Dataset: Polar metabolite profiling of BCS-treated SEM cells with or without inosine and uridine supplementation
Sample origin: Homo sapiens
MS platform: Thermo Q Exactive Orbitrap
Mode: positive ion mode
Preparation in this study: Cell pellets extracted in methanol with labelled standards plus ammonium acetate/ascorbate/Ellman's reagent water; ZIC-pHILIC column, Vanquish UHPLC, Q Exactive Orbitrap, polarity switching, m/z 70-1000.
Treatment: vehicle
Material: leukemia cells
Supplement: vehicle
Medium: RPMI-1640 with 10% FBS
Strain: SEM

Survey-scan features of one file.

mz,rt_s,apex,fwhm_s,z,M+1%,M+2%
391.047,564,2.3e5,22,-,-,-
130.045,564,2.2e5,21,-,-,-
202.071,564,1.9e5,21,-,-,-
436.108,564,1.8e5,45,-,-,-
514.121,564,1.6e5,35,-,-,-
470.113,564,1.5e5,24,-,-,-
310.076,564,1.1e5,12,-,-,-
335.097,565,3.1e5,37,-,-,-
477.085,565,2.6e5,54,-,-,-
190.071,565,2.5e5,44,-,-,-
249.080,565,2.4e5,14,-,-,-
441.103,565,1.6e5,25,-,-,-
189.039,565,1.6e5,22,-,-,-
111.008,565,1.5e5,30,-,-,-
270.059,565,1.2e5,10,-,-,-
583.092,565,8.4e4,8,-,-,-
294.081,566,7.2e5,72,-,-,-
288.071,566,6.6e5,13,-,-,-
442.099,566,5.4e5,39,-,-,-
472.129,566,5.1e5,28,-,-,-
350.071,566,3.5e5,24,-,-,-
247.092,566,2.8e5,16,-,-,-
507.079,566,2.8e5,35,-,-,-
218.066,566,2.1e5,39,-,-,-
488.124,566,2.0e5,31,-,-,-
130.055,566,2.0e5,16,-,-,-
74.060,566,1.7e5,60,-,-,-
203.055,566,1.7e5,17,-,-,-
132.037,566,1.3e5,7,-,-,-
292.113,566,1.3e5,24,-,-,-
225.039,566,1.1e5,51,-,-,-
262.092,566,1.1e5,13,-,-,-
204.050,567,5.4e5,14,-,-,-
460.110,567,2.7e5,40,-,-,-
227.183,567,2.7e5,48,-,-,-
444.078,567,2.5e5,10,-,-,-
160.060,567,2.1e5,69,-,-,-
361.076,567,2.0e5,36,-,-,-
391.086,567,1.8e5,45,-,-,-
732.552,567,1.6e5,42,-,-,-
147.029,567,1.5e5,29,-,-,-
187.021,567,1.5e5,14,-,-,-
389.070,567,1.3e5,57,-,-,-
318.081,567,9.3e4,13,-,-,-
221.077,568,6.7e5,14,-,-,-
234.060,568,2.7e5,27,-,-,-
488.358,568,2.1e5,81,-,-,-
265.111,568,2.0e5,47,-,-,-
188.091,568,1.6e5,51,-,-,-
449.034,568,1.6e5,10,-,-,-
91.054,568,1.6e5,37,-,-,-
207.061,568,1.4e5,79,-,-,-
703.573,568,9.6e4,21,-,-,-
184.141,570,6.3e5,5,-,-,-
379.086,570,2.2e5,30,-,-,-
412.389,570,1.6e5,37,-,-,-
283.078,570,1.4e5,73,-,-,-
264.079,570,1.4e5,12,-,-,-
420.319,570,1.3e5,255,-,-,-
307.076,570,1.1e5,10,-,-,-
123.080,570,9.8e4,86,-,-,-
230.175,570,9.7e4,21,-,-,-
236.076,571,5.4e5,20,-,-,-
214.071,571,3.4e5,14,-,-,-
185.092,571,2.5e5,9,-,-,-
132.102,571,1.9e5,68,-,-,-
273.071,571,1.8e5,9,-,-,-
125.071,571,1.7e5,16,-,-,-
245.077,571,1.7e5,31,-,-,-
176.055,571,1.4e5,7,-,-,-
734.567,571,1.3e5,35,-,-,-
182.081,571,1.2e5,8,-,-,-
460.203,572,2.4e5,105,-,-,-
297.134,572,1.5e5,30,-,-,-
359.101,572,1.5e5,37,-,-,-
295.211,572,1.3e5,8,-,-,-
281.139,572,1.3e5,144,-,-,-
449.090,572,1.1e5,28,-,-,-
350.326,572,9.9e4,20,-,-,-
708.487,572,9.7e4,10,-,-,-
166.086,572,9.3e4,35,-,-,-
264.071,573,3.9e5,51,-,-,-
401.070,573,1.3e5,49,-,-,-
280.162,573,1.2e5,130,-,-,-
175.148,573,1.1e5,12,-,-,-
199.144,573,1.0e5,42,-,-,-
209.003,574,1.5e5,19,-,-,-
208.169,574,1.1e5,16,-,-,-
328.087,574,1.0e5,15,-,-,-
136.112,575,2.8e5,192,-,-,-
400.144,575,8.6e4,7,-,-,-
338.076,577,3.2e5,17,-,-,-
433.095,577,1.9e5,72,-,-,-
283.018,577,1.5e5,17,-,-,-
151.096,577,1.3e5,145,-,-,-
244.045,577,1.3e5,16,-,-,-
97.028,577,9.6e4,8,-,-,-
380.118,577,8.3e4,16,-,-,-
160.097,577,7.0e4,20,-,-,-
222.112,577,6.9e4,15,-,-,-
335.073,578,9.4e5,13,1,12,-
184.049,578,4.0e5,21,-,-,-
248.087,578,2.6e5,19,-,-,-
303.068,578,2.3e5,21,-,-,-
357.055,578,1.5e5,14,-,-,-
388.086,578,1.2e5,19,-,-,-
302.243,578,1.0e5,26,-,-,-
442.037,578,9.5e4,9,-,-,-
414.124,578,8.1e4,30,-,-,-
758.566,578,8.0e4,7,-,-,-
542.116,578,7.5e4,8,-,-,-
153.091,578,6.6e4,9,-,-,-
449.336,578,6.4e4,8,-,-,-
457.303,579,3.1e5,250,-,-,-
462.362,579,2.0e5,35,-,-,-
410.373,579,1.2e5,43,-,-,-
173.056,579,1.1e5,49,-,-,-
351.092,579,9.7e4,9,-,-,-
377.071,579,7.1e4,13,-,-,-
123.092,580,9.0e4,6,-,-,-
246.060,581,3.0e5,43,-,-,-
447.074,581,2.3e5,29,-,-,-
290.145,581,1.4e5,15,-,-,-
172.116,581,8.9e4,13,-,-,-
237.164,581,8.4e4,9,-,-,-
444.379,582,4.5e5,45,-,-,-
184.005,582,3.1e5,16,-,-,-
184.008,584,4.6e5,15,-,-,-
868.137,584,1.9e5,17,-,-,-
209.154,584,1.4e5,184,-,-,-
477.368,584,8.3e4,8,-,-,-
143.045,584,6.8e4,16,-,-,-
354.102,584,6.2e4,9,-,-,-
264.047,585,1.3e5,26,-,-,-
214.099,585,9.6e4,111,-,-,-
304.161,585,9.2e4,14,-,-,-
315.174,585,8.5e4,57,-,-,-
320.067,585,8.2e4,8,-,-,-
247.042,586,1.8e5,20,-,-,-
314.146,586,1.0e5,19,-,-,-
488.124,586,7.3e4,7,-,-,-
164.103,587,4.8e5,10,-,-,-
312.092,587,4.0e5,53,-,-,-
347.071,587,2.9e5,24,-,-,-
234.077,587,2.5e5,20,-,-,-
405.113,587,2.2e5,38,-,-,-
290.057,587,1.1e5,14,-,-,-
202.071,587,1.1e5,21,-,-,-
417.044,587,6.4e4,7,-,-,-
319.063,588,7.4e5,35,-,-,-
245.026,588,3.4e5,14,-,-,-
344.227,588,8.8e4,13,-,-,-
189.196,588,7.8e4,17,-,-,-
146.165,588,6.8e4,8,-,-,-
142.123,588,6.5e4,9,-,-,-
317.047,589,8.8e5,14,1,12,-
223.075,589,5.0e5,19,-,-,-
244.079,589,5.0e5,10,-,-,-
230.027,589,3.4e5,16,-,-,-
114.091,589,2.2e5,68,-,-,-
369.053,589,2.0e5,14,-,-,-
431.079,589,1.9e5,35,-,-,-
263.049,589,1.3e5,15,-,-,-
333.021,589,1.3e5,13,-,-,-
198.097,589,1.3e5,21,-,-,-
482.114,589,9.8e4,9,-,-,-
242.175,589,8.6e4,20,-,-,-
378.102,589,8.5e4,13,-,-,-
228.090,589,8.4e4,8,-,-,-
214.032,590,3.7e5,24,-,-,-
389.130,590,1.7e5,13,-,-,-
383.117,590,9.1e4,5,-,-,-
157.080,590,8.2e4,13,-,-,-
283.175,590,7.1e4,10,-,-,-
398.109,590,7.0e4,10,-,-,-
299.037,592,3.6e5,12,-,-,-
329.061,592,1.9e5,24,-,-,-
373.075,592,1.6e5,58,-,-,-
348.061,592,1.5e5,10,-,-,-
360.139,592,1.1e5,14,-,-,-
382.114,592,1.1e5,7,-,-,-
244.066,592,9.2e4,7,-,-,-
416.120,592,8.6e4,10,-,-,-
200.184,592,6.9e4,15,-,-,-
361.037,593,1.2e5,19,-,-,-
192.987,593,8.2e4,10,-,-,-
228.232,593,7.9e4,9,-,-,-
415.084,594,1.4e5,15,-,-,-
340.027,594,1.2e5,24,-,-,-
243.061,594,1.1e5,13,-,-,-
276.155,594,1.1e5,8,-,-,-
399.105,594,7.9e4,8,-,-,-
504.966,594,7.1e4,10,-,-,-
345.042,595,5.5e5,14,-,-,-
131.118,595,5.3e5,34,-,-,-
184.084,595,2.1e5,9,-,-,-
403.084,595,2.0e5,36,-,-,-
281.026,595,1.9e5,14,-,-,-
463.071,595,1.6e5,22,-,-,-
327.032,595,1.5e5,20,-,-,-
